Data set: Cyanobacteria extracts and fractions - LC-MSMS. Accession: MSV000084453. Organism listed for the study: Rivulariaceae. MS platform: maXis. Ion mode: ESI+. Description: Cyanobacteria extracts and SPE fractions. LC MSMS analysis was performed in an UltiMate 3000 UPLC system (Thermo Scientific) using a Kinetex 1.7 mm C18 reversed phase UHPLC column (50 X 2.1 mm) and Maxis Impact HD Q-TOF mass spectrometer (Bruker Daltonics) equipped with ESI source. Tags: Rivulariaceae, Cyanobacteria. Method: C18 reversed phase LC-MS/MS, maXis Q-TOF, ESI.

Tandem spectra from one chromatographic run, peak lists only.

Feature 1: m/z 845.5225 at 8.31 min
161.1122  0.005 | 185.0186  0.005 | 243.0675  0.007 | 333.2332  0.010 | 351.2216  0.007 | 495.2936  0.007 | 517.2756  0.168 | 518.2775  0.050 | 519.2763  0.006 | 543.2914  0.023
544.2940  0.011 | 569.3110  0.055 | 570.3128  0.020 | 608.6145  0.005 | 845.5220  1.000

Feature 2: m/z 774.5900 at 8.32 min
104.0770  0.094 | 132.0732  0.041 | 133.0750  0.017 | 137.0333  0.023 | 178.0862  0.016 | 184.8683  0.041 | 194.9862  0.020 | 200.9323  0.021 | 268.9396  0.018 | 284.7994  0.054
285.8008  0.037 | 446.7068  0.029 | 774.5905  1.000

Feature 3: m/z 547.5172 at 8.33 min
184.8666  0.032 | 210.1662  1.000 | 211.1696  0.217 | 227.1940  0.234 | 228.1990  0.040 | 294.8495  0.021 | 320.8534  0.020 | 530.4977  0.042 | 531.4843  0.022 | 545.3938  0.025
547.5189  0.036

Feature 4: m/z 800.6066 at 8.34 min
104.0762  0.210 | 105.0771  0.010 | 132.0747  0.082 | 133.0758  0.006 | 178.0832  0.018 | 472.3592  0.010 | 544.3560  0.012 | 738.5068  0.007 | 800.6069  1.000

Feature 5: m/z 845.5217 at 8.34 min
184.8662  0.020 | 284.8002  0.015 | 333.2337  0.014 | 334.2337  0.018 | 342.7681  0.017 | 346.7775  0.013 | 495.2985  0.016 | 517.2746  0.226 | 518.2739  0.041 | 569.3054  0.073
570.2987  0.013 | 571.3115  0.014 | 707.1718  0.036 | 708.1706  0.034 | 709.1660  0.020 | 710.1693  0.018 | 781.4087  0.013 | 845.5239  1.000

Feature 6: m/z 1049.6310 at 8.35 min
333.1757  0.008 | 525.4767  0.008 | 589.4860  0.008 | 709.1747  0.010 | 764.5243  0.009 | 793.3943  0.018 | 821.4346  0.009 | 823.5996  0.007 | 845.5226  0.012 | 1047.6753  0.013
1049.6321  1.000

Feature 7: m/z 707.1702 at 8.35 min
184.8680  0.020 | 224.0429  0.012 | 284.7997  0.022 | 285.2244  0.011 | 286.2315  0.019 | 301.0470  0.012 | 313.2623  0.017 | 342.0105  0.011 | 342.7615  0.009 | 355.0518  0.014
356.0607  0.016 | 357.0597  0.017 | 358.0623  0.011 | 359.0579  0.009 | 361.0202  0.014 | 563.5098  0.018 | 564.5120  0.010 | 707.1702  1.000

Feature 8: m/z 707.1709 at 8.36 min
90.9475  0.009 | 184.8662  0.027 | 284.8021  0.018 | 299.0579  0.014 | 341.0089  0.015 | 346.7805  0.012 | 356.0605  0.023 | 357.0561  0.025 | 359.0202  0.012 | 361.0051  0.015
373.0844  0.016 | 378.8214  0.009 | 431.0768  0.012 | 446.7090  0.009 | 563.5031  0.011 | 564.5013  0.010 | 705.5229  0.015 | 707.1708  1.000

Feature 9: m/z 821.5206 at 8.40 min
103.0090  0.044 | 216.9039  0.044 | 283.2147  0.061 | 284.7997  0.115 | 309.2299  0.043 | 346.7817  0.076 | 435.2678  0.053 | 446.7145  0.060 | 519.2952  0.112 | 520.2922  0.076
543.2889  0.117 | 544.2887  0.047 | 763.5159  0.667 | 764.5187  0.330 | 765.5157  0.083 | 819.5021  0.163 | 819.6246  0.132 | 821.5232  1.000

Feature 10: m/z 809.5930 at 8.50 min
184.8694  0.160 | 206.0460  1.000 | 257.2104  0.340 | 274.2412  0.273 | 284.7985  0.140 | 294.2679  0.283 | 352.7932  0.107 | 390.3322  0.151 | 480.2944  0.209 | 481.2976  0.108
550.5021  0.116 | 568.5056  0.212 | 569.5126  0.168 | 586.5145  0.141 | 791.5808  0.364 | 792.5864  0.270 | 806.4178  0.104 | 809.5882  0.115

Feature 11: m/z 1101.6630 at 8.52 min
140.0408  0.006 | 313.2631  0.020 | 314.2639  0.008 | 315.2654  0.005 | 337.2711  0.009 | 338.2621  0.006 | 509.1491  0.007 | 546.6356  0.008 | 575.5068  0.005 | 576.5009  0.006
821.4146  0.033 | 822.4221  0.012 | 822.5996  0.009 | 845.4224  0.027 | 933.5381  0.006 | 1101.6654  1.000

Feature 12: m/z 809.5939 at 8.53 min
81.0359  0.126 | 179.1567  0.159 | 206.0469  1.000 | 257.2115  0.601 | 274.2371  0.375 | 275.2370  0.110 | 294.2668  0.316 | 295.2718  0.127 | 480.2922  0.254 | 481.2887  0.142
550.4963  0.175 | 568.5065  0.226 | 569.5101  0.174 | 586.5139  0.107 | 613.4070  0.117 | 791.5802  0.602 | 792.5891  0.177 | 809.5935  0.202
